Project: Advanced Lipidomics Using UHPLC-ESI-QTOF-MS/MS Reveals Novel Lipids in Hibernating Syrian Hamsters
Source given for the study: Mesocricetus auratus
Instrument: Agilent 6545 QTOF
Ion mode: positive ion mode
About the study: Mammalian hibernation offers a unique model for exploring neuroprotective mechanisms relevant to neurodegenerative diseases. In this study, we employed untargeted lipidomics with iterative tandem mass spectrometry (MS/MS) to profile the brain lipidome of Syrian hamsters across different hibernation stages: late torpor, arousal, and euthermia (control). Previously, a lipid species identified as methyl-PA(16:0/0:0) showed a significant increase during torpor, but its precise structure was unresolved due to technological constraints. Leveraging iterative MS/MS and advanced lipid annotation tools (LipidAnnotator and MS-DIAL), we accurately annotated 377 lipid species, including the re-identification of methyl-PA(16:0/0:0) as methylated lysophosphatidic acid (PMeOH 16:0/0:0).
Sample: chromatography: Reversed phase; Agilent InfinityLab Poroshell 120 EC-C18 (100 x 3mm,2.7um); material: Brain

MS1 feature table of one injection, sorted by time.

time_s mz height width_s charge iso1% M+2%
209 367.323 5.2e2 3 - - -
210 648.422 7.0e2 5 - - -
210 562.350 2.0e3 4 1 25 21
210 339.290 7.9e2 6 - - -
210 397.343 8.9e2 5 - - -
210 287.207 5.0e2 25 - - -
211 842.517 9.9e2 6 1 48 -
211 594.376 7.8e2 7 - - -
211 384.331 9.8e2 5 - - -
212 371.325 5.9e2 18 - - -
212 675.434 2.2e3 3 1 31 -
212 325.285 9.1e2 4 - - -
212 617.381 6.6e2 4 - - -
212 702.432 5.3e2 5 - - -
212 700.419 1.1e3 3 1 53 -
212 369.240 1.0e3 6 - - -
212 327.301 8.5e2 7 - - -
212 833.571 7.3e2 14 - - -
212 464.314 6.2e2 5 - - -
212 762.527 5.7e2 5 - - -
213 411.311 7.3e2 5 - - -
213 429.252 8.5e2 5 - - -
213 686.573 6.5e2 3 - - -
213 690.531 4.9e2 3 - - -
213 182.165 4.8e2 10 - - -
213 691.529 1.6e3 4 1 45 -
213 832.568 1.2e3 20 - - -
213 726.603 8.2e2 5 - - -
213 683.544 7.5e2 5 - - -
213 446.347 6.1e2 4 - - -
213 714.236 5.9e2 3 - - -
213 513.419 5.6e2 27 - - -
213 963.638 4.9e2 2 - - -
214 749.476 8.8e2 4 1 50 -
214 239.237 8.1e2 4 - - -
214 608.291 8.0e2 4 - - -
214 385.350 7.0e2 15 - - -
214 540.379 5.8e2 4 - - -
214 541.388 4.7e2 6 - - -
214 341.305 5.0e2 2 - - -
214 572.451 4.7e2 23 - - -
214 540.446 1.2e3 91 - - -
214 196.181 5.4e2 4 - - -
215 435.266 7.4e2 21 - - -
215 606.377 5.3e2 5 - - -
215 836.596 4.9e2 9 - - -
215 401.345 4.5e2 20 - - -
215 584.473 8.0e2 51 - - -
215 472.404 4.8e2 7 - - -
216 636.422 1.3e3 4 1 36 -
216 151.096 6.9e2 20 - - -
216 557.445 5.0e2 12 - - -
216 819.592 6.0e2 6 - - -
217 644.393 5.5e2 8 - - -
217 373.353 6.5e2 4 - - -
217 823.550 5.4e2 10 - - -
217 350.326 5.1e2 43 - - -
217 672.524 4.8e2 38 - - -
217 825.567 7.9e2 5 1 47 -
217 283.274 7.6e2 3 - - -
217 312.362 4.8e2 23 - - -
218 650.438 1.6e3 9 1 39 -
218 732.490 4.7e2 2 - - -
218 449.396 4.7e2 3 - - -
219 689.454 8.1e2 3 - - -
219 688.454 6.5e2 4 - - -
219 530.321 1.1e3 4 1 48 -
219 792.538 6.6e2 4 - - -
219 552.303 5.5e2 4 - - -
220 789.545 5.3e2 9 - - -
220 409.372 4.7e2 17 - - -
220 433.365 1.4e3 3 1 31 -
220 456.316 8.2e2 4 - - -
220 648.432 5.1e2 7 - - -
221 594.376 1.8e3 4 1 42 -
221 788.543 1.1e3 6 - - -
221 433.331 8.8e2 7 - - -
221 664.455 8.5e2 13 1 50 -
221 375.312 5.8e2 4 - - -
221 501.387 4.6e2 6 - - -
221 387.325 7.7e2 4 - - -
221 471.286 6.0e2 4 - - -
221 413.265 5.3e2 23 - - -
221 112.095 4.7e2 6 - - -
222 820.531 5.6e2 15 - - -
222 607.430 7.0e2 3 - - -
222 379.282 6.1e2 5 - - -
222 333.335 5.1e2 3 - - -
222 776.543 5.0e2 12 - - -
222 452.394 1.6e3 79 1 37 -
222 608.391 1.4e3 8 - - -
222 184.073 5.4e2 7 - - -
223 790.522 4.8e2 5 - - -
223 550.349 8.0e2 3 1 44 -
223 534.354 6.6e2 5 - - -
223 906.568 6.1e2 7 1 70 -
223 410.322 5.3e2 22 - - -
223 678.470 9.9e2 16 - - -
223 590.389 7.3e2 5 - - -
223 178.123 6.5e2 4 - - -
